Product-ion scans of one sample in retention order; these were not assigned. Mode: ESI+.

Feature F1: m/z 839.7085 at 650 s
#m/z,Intensität
367.3184,74
368.3201,15
369.3224,2
495.3802,100
496.3828,33
497.3840,5

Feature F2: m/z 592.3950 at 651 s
#m/z,Intensität
150.0687,12
151.0753,71
152.0821,12
191.1063,23
217.0860,14
245.2201,6
310.3137,7
416.3635,100
416.4259,7
417.3680,51
418.3734,10
557.3836,6
590.4321,8
592.3915,7

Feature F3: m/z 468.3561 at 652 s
#m/z,Intensität
164.0826,4
165.0900,6
428.2583,3
430.3806,9
450.4001,3
465.3354,3
466.4309,3
466.5368,4
468.3565,100

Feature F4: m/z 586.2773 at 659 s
#m/z,Intensität
229.1308,4
271.1079,2
273.1224,6
273.1596,5
286.1292,5
288.1476,22
289.1497,3
299.1388,19
300.1398,3
301.1548,100
302.1573,16
584.2590,3
586.2766,8

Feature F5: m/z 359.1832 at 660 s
#m/z,Intensität
191.0132,8
205.0310,8
219.0495,7
221.0435,5
229.0979,6
233.0592,8
287.1097,5
297.1635,13
298.1735,7
298.3153,5
299.1588,8
357.1854,100
357.2756,8
359.1827,58

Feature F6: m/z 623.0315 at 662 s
#m/z,Intensität
165.0922,22
248.9793,19
331.9508,26
351.9588,21
393.9699,29
415.9768,15
431.3899,18
455.9859,19
457.9847,19
475.9907,34
477.9897,41
540.0046,74
558.0167,25
623.0295,100

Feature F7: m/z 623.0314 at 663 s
#m/z,Intensität
165.0910,28
289.9424,22
331.9526,31
351.9616,23
354.9363,22
393.9718,46
413.9792,38
415.9755,31
455.9868,34
475.9940,51
477.9846,59
540.0049,100
558.0164,53
623.0331,71

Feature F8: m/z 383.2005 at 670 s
#m/z,Intensität
185.0398,8
187.0551,9
191.0112,9
199.0539,5
231.0479,4
245.0622,6
259.0741,9
260.0791,5
261.0814,5
315.1286,6
323.1783,10
351.1698,8
353.1657,4
383.1994,100

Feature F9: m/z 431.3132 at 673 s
#m/z,Intensität
164.0816,8
165.0897,28
317.2357,5
429.3730,18
431.3121,100

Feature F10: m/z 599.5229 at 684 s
#m/z,Intensität
109.0986,6
135.1150,6
147.1179,8
165.1256,10
175.1476,8
177.1638,6
181.1563,7
193.1556,6
245.2251,13
263.2380,31
281.2472,29
299.2587,100
300.2609,25
582.5167,9

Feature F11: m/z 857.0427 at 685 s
#m/z,Intensität
133.0855,47
144.0770,51
149.0950,18
165.0908,71
166.0890,70
177.1112,47
249.1125,21
265.1075,25
293.1364,34
555.4048,19
556.4073,18
854.5692,34
855.0649,21
857.0437,100

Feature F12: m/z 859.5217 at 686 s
#m/z,Intensität
133.0877,13
144.0775,16
149.0967,7
165.0903,14
166.0896,13
188.1022,10
194.0829,5
273.1121,7
293.1376,10
555.4034,10
556.4040,6
857.0455,31
857.5401,40
859.5196,100

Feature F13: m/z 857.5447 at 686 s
#m/z,Intensität
133.0867,64
144.0772,69
165.0923,100
166.0897,57
177.1116,45
188.1026,45
210.1189,24
232.1307,31
249.1139,36
293.1373,37
555.3995,28
854.5736,54
855.0552,35
857.5438,75

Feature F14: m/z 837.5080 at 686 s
#m/z,Intensität
99.0412,7
133.0839,11
144.0753,22
149.0946,7
165.0911,14
166.0907,10
188.1009,7
293.1372,18
407.3145,8
555.4056,7
556.4065,6
835.0324,31
835.5315,23
837.5073,100

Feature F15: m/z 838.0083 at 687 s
#m/z,Intensität
133.0856,10
144.0769,14
165.0906,11
166.0898,11
177.1108,7
188.1029,4
210.1172,5
249.1119,5
265.1087,5
293.1378,6
835.0319,37
835.5303,36
836.0319,21
838.0082,100

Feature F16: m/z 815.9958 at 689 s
#m/z,Intensität
133.0853,5
144.0769,12
149.0968,5
165.0911,23
166.0904,15
177.1119,8
188.1021,9
249.1114,10
293.1389,7
555.4020,6
813.0161,48
813.5176,65
814.0192,34
815.9963,100

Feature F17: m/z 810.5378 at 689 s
#m/z,Intensität
99.0440,19
133.0852,71
144.0772,56
149.0972,22
165.0906,100
166.0900,78
177.1117,69
188.1028,33
199.1217,21
249.1111,48
265.1093,38
293.1384,48
555.4031,34
810.5347,50

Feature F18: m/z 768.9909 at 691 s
#m/z,Intensität
133.0871,26
144.0768,27
149.0960,27
165.0903,47
166.0901,41
177.1108,21
188.1031,17
249.1116,27
265.1653,15
293.1376,31
555.4088,21
766.5142,23
767.0128,22
768.9907,100

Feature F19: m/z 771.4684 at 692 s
#m/z,Intensität
133.0856,5
144.0769,6
149.0961,2
165.0908,10
166.0913,5
177.1106,4
188.1029,4
249.1115,3
293.1386,5
555.4011,2
760.4757,2
768.9890,25
769.4911,28
771.4678,100

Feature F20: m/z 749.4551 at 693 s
#m/z,Intensität
133.0858,5
144.0770,8
149.0954,7
165.0904,10
166.0906,6
265.1074,4
293.1378,6
407.3114,7
408.3085,5
524.2877,3
555.3982,3
746.9769,26
747.4794,30
749.4551,100

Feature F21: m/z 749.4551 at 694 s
#m/z,Intensität
99.0436,2
133.0863,3
144.0767,6
149.0954,3
165.0905,9
166.0896,4
177.1114,3
188.1046,2
249.1120,4
293.1398,5
738.9651,2
746.9761,35
747.4776,29
749.4559,100

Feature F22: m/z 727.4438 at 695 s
#m/z,Intensität
133.0852,9
144.0759,7
149.0954,5
165.0910,15
166.0910,5
221.1358,6
249.1111,9
293.1406,6
412.2831,4
555.4006,4
716.4517,5
724.9633,30
725.4654,22
727.4428,100

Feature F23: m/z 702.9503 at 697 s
#m/z,Intensität
133.0887,18
144.0770,26
149.0960,25
165.0926,36
166.0910,35
177.1108,32
188.1044,15
221.1386,15
249.1110,39
293.1383,31
414.3017,25
694.4468,18
700.9748,25
702.9494,100

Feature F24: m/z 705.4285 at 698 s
#m/z,Intensität
99.0425,3
133.0860,5
144.0767,8
149.0971,5
165.0906,8
166.0914,8
177.1123,4
221.1388,4
249.1142,9
293.1389,6
694.4351,3
702.9540,24
703.4526,21
705.4290,100

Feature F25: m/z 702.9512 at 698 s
#m/z,Intensität
133.0852,31
144.0761,28
149.0938,22
165.0913,38
166.0898,34
177.1104,23
221.1336,14
249.1131,23
265.1095,14
293.1386,25
694.4339,15
700.4728,15
700.9789,15
702.9519,100

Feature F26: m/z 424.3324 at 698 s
#m/z,Intensität
93.0672,6
136.0898,5
137.0974,9
137.1318,6
164.0824,10
165.0914,100
166.0939,14
177.0910,7
191.1057,5
203.1059,10
203.1811,5
205.1225,19
231.1384,7
424.3329,44

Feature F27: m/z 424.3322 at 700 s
#m/z,Intensität
95.0837,5
109.1017,5
121.1011,5
149.0968,6
149.1314,4
164.0825,11
165.0909,100
166.0965,8
191.1053,4
203.1077,9
203.1782,6
205.1219,15
231.1375,8
424.3315,39

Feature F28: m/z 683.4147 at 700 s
#m/z,Intensität
133.0886,5
144.0766,11
149.0955,11
153.0915,5
165.0908,13
167.1078,4
247.0950,4
276.1540,4
293.1389,10
454.2980,5
668.5428,5
680.9352,18
681.4385,20
683.4163,100

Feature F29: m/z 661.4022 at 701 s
#m/z,Intensität
133.0879,14
144.0748,10
149.0965,12
165.0935,9
166.0905,13
249.1130,10
293.1383,19
414.3000,22
415.2967,14
653.6701,9
656.3539,8
659.4189,18
659.5780,10
661.4006,100

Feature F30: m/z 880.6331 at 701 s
#m/z,Intensität
266.2842,16
267.2903,4
272.2590,12
284.2938,15
285.2994,8
302.3049,4
520.5059,4
538.5178,61
539.5197,25
556.5296,100
557.5333,40
558.5341,13
718.5781,4
880.6339,5

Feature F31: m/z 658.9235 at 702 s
#m/z,Intensität
133.0846,19
144.0748,17
149.0929,26
165.0878,25
166.0878,28
221.1163,24
249.1121,35
293.1364,52
294.1422,21
414.3003,34
415.3004,25
611.3270,21
650.9056,18
658.9200,100

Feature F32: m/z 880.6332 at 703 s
#m/z,Intensität
266.2834,19
272.2591,13
273.2695,6
284.2938,19
285.2974,7
302.3103,6
520.5089,9
538.5201,64
539.5211,22
540.5296,7
556.5272,100
557.5311,42
558.5355,9
880.6447,6

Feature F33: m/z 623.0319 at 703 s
#m/z,Intensität
204.9764,34
289.9445,29
309.9528,23
331.9550,28
393.9654,37
413.9776,22
415.9696,33
455.9868,36
475.9904,38
477.9880,70
540.0060,71
558.0165,37
621.4073,22
623.0305,100

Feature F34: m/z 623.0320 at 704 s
#m/z,Intensität
269.9425,21
287.9466,20
331.9535,23
351.9566,32
391.9762,27
413.9849,60
415.9684,32
455.9858,26
475.9946,24
477.9860,56
540.0033,84
541.0057,22
558.0177,21
623.0275,100

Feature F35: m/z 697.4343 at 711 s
#m/z,Intensität
99.0433,27
133.0857,36
144.0764,47
149.0957,73
166.0910,38
188.1030,23
191.1042,24
210.1163,22
249.1131,26
293.1359,48
414.2993,81
513.3898,22
695.4488,29
697.4373,100

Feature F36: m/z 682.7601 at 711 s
#m/z,Intensität
99.0457,18
133.0873,31
144.0777,36
149.0970,48
166.0906,44
177.1134,37
188.1034,36
249.1125,15
293.1387,27
513.3926,21
557.4184,17
680.7707,25
681.1073,25
682.7570,100

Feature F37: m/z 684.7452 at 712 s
#m/z,Intensität
133.0867,21
144.0766,47
149.0973,26
166.0916,15
177.1118,20
188.1029,15
249.1118,15
293.1360,16
513.3951,14
677.0803,15
682.4232,86
682.7578,93
683.0914,49
684.7453,100

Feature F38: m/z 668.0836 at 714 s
#m/z,Intensität
133.0864,30
144.0767,42
149.0958,44
166.0895,19
177.1121,20
188.1025,18
249.1126,31
293.1375,26
513.3961,20
662.0756,16
662.4084,15
666.0989,22
666.4263,30
668.0854,100

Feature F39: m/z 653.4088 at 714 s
#m/z,Intensität
133.0862,30
144.0773,33
149.0955,48
166.0894,34
177.1128,30
188.1027,21
249.1129,25
293.1377,41
309.1734,16
513.3923,40
557.4213,16
651.4193,33
651.7538,32
653.4067,100

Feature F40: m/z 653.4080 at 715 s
#m/z,Intensität
133.0873,39
144.0771,81
149.0970,100
165.0910,25
166.0905,29
177.1118,36
188.1028,37
249.1117,35
293.1380,25
513.3921,30
557.4241,24
604.3300,40
651.4247,31
653.4072,97

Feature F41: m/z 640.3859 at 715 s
#m/z,Intensität
133.0850,10
144.0759,13
149.0960,25
166.0910,7
177.1118,9
188.1026,6
249.1123,7
293.1378,13
513.3937,12
633.0560,7
637.4221,6
638.3967,25
638.7303,24
640.3834,100

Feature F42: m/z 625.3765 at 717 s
#m/z,Intensität
133.0870,22
144.0762,18
146.0655,18
149.0960,26
166.0915,25
177.1126,24
188.1028,16
249.1121,25
293.1372,32
604.3354,17
622.0287,78
623.0266,15
623.7186,40
625.3774,100

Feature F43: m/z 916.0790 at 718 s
#m/z,Intensität
133.0863,94
144.0766,67
149.0959,94
166.0898,51
177.1133,54
188.1032,41
221.1379,31
513.3934,64
557.4200,100
558.4220,56
913.0474,31
913.0956,30
913.5986,39
916.0800,79

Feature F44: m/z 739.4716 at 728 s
#m/z,Intensität
133.0856,51
144.0766,36
149.0957,87
166.0904,31
177.1124,41
249.1124,33
293.1389,41
513.3925,100
514.3967,35
524.2833,58
524.7832,32
557.4189,55
558.4203,28
739.4724,84

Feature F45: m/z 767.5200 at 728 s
#m/z,Intensität
99.0431,19
133.0855,62
144.0777,68
149.0961,100
166.0901,47
177.1111,43
188.1023,24
221.1373,25
249.1123,40
293.1385,54
513.3899,36
557.4193,56
739.4711,20
767.5205,44

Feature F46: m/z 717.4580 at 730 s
#m/z,Intensität
133.0858,45
144.0764,42
149.0960,92
177.1135,37
249.1129,32
293.1390,38
416.3169,36
502.2675,63
502.7700,31
513.3938,100
514.3988,35
557.4189,60
558.4225,33
717.4572,57

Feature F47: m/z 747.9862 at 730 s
#m/z,Intensität
99.0437,6
133.0858,12
144.0771,12
149.0961,23
166.0902,12
177.1110,12
188.1018,7
249.1123,10
293.1381,12
513.3942,15
557.4181,13
745.5088,10
746.0090,8
747.9861,100

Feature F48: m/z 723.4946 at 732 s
#m/z,Intensität
99.0433,20
113.0593,16
133.0869,50
144.0771,80
149.0969,100
150.1003,19
166.0900,67
177.1117,75
221.1380,20
249.1132,31
293.1385,53
513.3943,30
557.4175,29
717.4598,20

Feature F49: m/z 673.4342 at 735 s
#m/z,Intensität
133.0858,41
144.0775,32
149.0961,100
177.1119,40
249.1125,48
254.1438,30
276.1551,37
293.1386,54
298.1691,28
458.2419,37
513.3936,90
514.3955,39
557.4203,56
673.4320,36

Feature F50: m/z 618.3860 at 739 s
#m/z,Intensität
133.0850,4
144.0754,2
149.0962,8
177.1133,3
221.1393,3
249.1126,4
293.1379,4
392.2018,2
513.3955,3
607.3918,3
607.8926,6
615.9073,7
616.4124,4
618.3852,100

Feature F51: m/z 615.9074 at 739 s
#m/z,Intensität
133.0855,40
144.0770,35
149.0961,71
177.1114,35
249.1133,44
293.1380,54
298.1704,20
392.2025,26
474.2492,22
513.3929,40
557.4184,21
607.3940,37
607.8987,39
615.9062,100

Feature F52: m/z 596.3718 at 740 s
#m/z,Intensität
122.0614,6
133.0871,7
149.0960,10
249.1085,6
276.1561,6
293.1372,11
452.2278,7
513.3903,11
514.3942,6
523.2707,6
585.3834,6
585.8771,6
593.8988,10
596.3701,100

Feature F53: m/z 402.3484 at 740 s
#m/z,Intensität
136.0520,8
137.0585,53
138.0662,13
139.0712,8
150.0693,9
151.0741,10
177.0914,17
178.0942,9
402.3487,100

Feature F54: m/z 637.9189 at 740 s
#m/z,Intensität
113.0624,8
144.0772,11
147.1172,8
149.0973,11
293.1380,8
337.2702,9
339.2487,28
355.2642,24
356.2679,11
357.2762,26
358.2801,10
599.5106,10
617.5108,15
635.5200,100

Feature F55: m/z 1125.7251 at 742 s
#m/z,Intensität
133.0905,3
177.1161,4
233.1013,4
251.1177,3
514.4084,3
557.4186,11
558.4232,7
559.4233,4
1120.7823,6
1121.7775,3
1122.7698,7
1125.7283,100

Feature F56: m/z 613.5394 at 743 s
#m/z,Intensität
109.1021,7
133.1026,9
163.1479,6
189.1626,7
245.2284,12
263.2357,22
264.2485,6
265.2518,6
281.2446,15
282.2526,6
297.2797,24
299.2582,100
300.2617,28
301.2647,9

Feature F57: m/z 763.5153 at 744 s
#m/z,Intensität
101.0713,100
102.0732,7
102.1258,15
149.0978,6
206.1413,4
249.1108,4
495.2668,5
725.3776,8
761.5479,4
763.5135,20

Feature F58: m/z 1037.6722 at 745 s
#m/z,Intensität
133.0838,3
145.0482,2
149.0970,4
277.1277,2
457.4134,2
513.3755,2
557.4210,4
559.4280,4
1032.7142,4
1033.7250,8
1034.7219,3
1035.7164,3
1035.7642,2
1037.6748,100

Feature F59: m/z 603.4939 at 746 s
#m/z,Intensität
265.1137,3
306.2797,4
322.2745,3
323.2566,3
531.4006,3
588.5393,3
601.4787,13
603.4952,100

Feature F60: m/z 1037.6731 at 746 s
#m/z,Intensität
133.0850,4
149.0987,3
177.1135,2
233.1001,2
249.1172,4
293.1404,3
513.4011,3
557.4169,12
558.4194,4
1032.7095,3
1033.7224,5
1034.7208,7
1037.6721,100

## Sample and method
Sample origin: Homo sapiens
Mass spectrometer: maXis
Study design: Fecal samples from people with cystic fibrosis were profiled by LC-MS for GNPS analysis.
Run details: material: feces; clinical group: cystic fibrosis
Study: CF Fecal study
